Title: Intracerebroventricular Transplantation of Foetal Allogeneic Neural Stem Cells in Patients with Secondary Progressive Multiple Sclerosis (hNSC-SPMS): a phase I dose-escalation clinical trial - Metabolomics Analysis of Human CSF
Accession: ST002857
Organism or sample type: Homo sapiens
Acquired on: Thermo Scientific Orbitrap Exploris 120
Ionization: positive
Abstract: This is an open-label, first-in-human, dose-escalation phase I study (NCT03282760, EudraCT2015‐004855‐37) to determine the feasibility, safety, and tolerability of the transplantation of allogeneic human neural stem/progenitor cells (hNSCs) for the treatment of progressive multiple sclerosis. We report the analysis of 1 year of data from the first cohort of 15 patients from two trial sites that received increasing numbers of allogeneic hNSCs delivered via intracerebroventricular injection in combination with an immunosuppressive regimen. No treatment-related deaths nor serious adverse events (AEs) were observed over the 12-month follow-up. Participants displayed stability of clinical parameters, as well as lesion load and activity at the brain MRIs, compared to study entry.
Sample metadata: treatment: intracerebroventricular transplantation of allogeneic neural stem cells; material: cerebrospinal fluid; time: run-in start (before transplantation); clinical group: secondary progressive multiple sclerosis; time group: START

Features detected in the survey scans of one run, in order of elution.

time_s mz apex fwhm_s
147 217.1046 6.3e4 18
147 768.1179 5.1e4 2
148 150.1277 7.6e4 1
148 401.2873 3.8e5 1
148 123.9645 1.1e5 4
148 357.2611 5.5e5 1
148 326.3782 1.6e5 4
148 300.0611 1.4e5 2
148 313.2349 5.1e5 2
148 225.0604 4.9e5 3
148 725.1416 4.8e5 6
148 357.0670 4.7e5 2
148 356.0696 4.6e5 3
148 693.1452 4.1e5 1
148 382.0446 3.9e5 4
148 463.2642 3.7e5 1
148 322.0777 3.6e5 4
148 739.1062 3.5e5 4
148 716.2284 2.9e5 3
148 281.0514 2.3e5 4
148 374.0979 2.2e5 2
148 298.0864 2.1e5 2
148 149.0448 2.0e5 3
148 341.0181 1.5e5 4
149 687.1843 7.0e5 3
149 315.0931 6.2e5 3
149 298.0818 4.7e5 2
149 447.0999 3.3e5 2
149 308.0258 3.3e5 3
149 449.1138 1.9e5 2
149 373.0805 1.7e5 4
149 264.0903 1.6e5 3
149 79.0292 1.5e5 5
149 677.1231 1.4e5 2
149 225.0429 1.1e5 3
149 692.1448 5.2e5 3
149 80.0370 2.1e5 6
149 797.1383 1.2e5 4
149 765.1285 1.1e5 4
149 299.0793 3.9e5 3
149 224.0670 3.0e5 2
149 316.0925 1.7e5 2
149 301.0586 1.3e5 4
150 843.1439 6.9e5 4
150 373.0981 6.8e5 3
150 714.1609 6.5e5 3
150 359.0286 4.0e5 4
150 448.1169 3.7e5 3
150 691.1393 3.6e5 3
150 694.1436 2.2e5 3
150 73.0466 1.4e5 2
150 67.0416 8.7e4 5
150 733.2426 6.2e5 4
150 727.1401 1.4e5 5
150 370.0568 1.4e5 5
150 403.2328 5.1e5 1
150 845.1424 3.4e5 4
150 911.1326 1.1e5 3
151 88.1122 8.6e4 3
151 846.1145 1.1e5 2
151 113.9638 9.6e4 2
151 283.2243 7.9e4 1
151 100.1123 7.0e4 4
151 100.0759 6.1e4 4
151 547.0590 4.6e4 1
151 179.0637 4.6e4 1
151 186.9810 4.5e4 2
151 810.5990 4.2e4 4
151 205.0170 4.2e4 2
151 80.0495 6.1e5 5
151 174.1277 1.5e5 10
151 261.1309 9.8e4 2
151 141.9586 8.6e4 3
151 776.2327 8.5e4 4
151 639.4089 7.6e4 1
151 105.9537 7.4e4 3
151 304.8943 6.3e4 3
151 141.1023 4.9e4 3
151 305.1571 4.2e4 3
151 127.0867 3.7e4 3
152 711.1292 2.6e5 1
152 413.0906 2.1e5 5
152 88.0758 6.3e4 3
152 105.0425 5.3e4 4
152 788.6169 4.7e4 4
152 121.9663 2.6e5 4
152 562.1111 2.3e5 3
152 431.0680 1.9e5 4
152 123.9645 1.7e5 4
152 449.0786 1.6e5 1
152 103.9555 1.3e5 4
152 554.1763 1.1e5 4
152 471.0607 1.1e5 3
152 355.2454 7.6e4 1
152 595.3824 6.5e4 1
152 760.8222 6.0e4 4
152 474.9400 5.8e4 2
152 503.3558 5.6e4 3
152 767.1358 5.4e4 2
152 622.0781 4.9e4 3
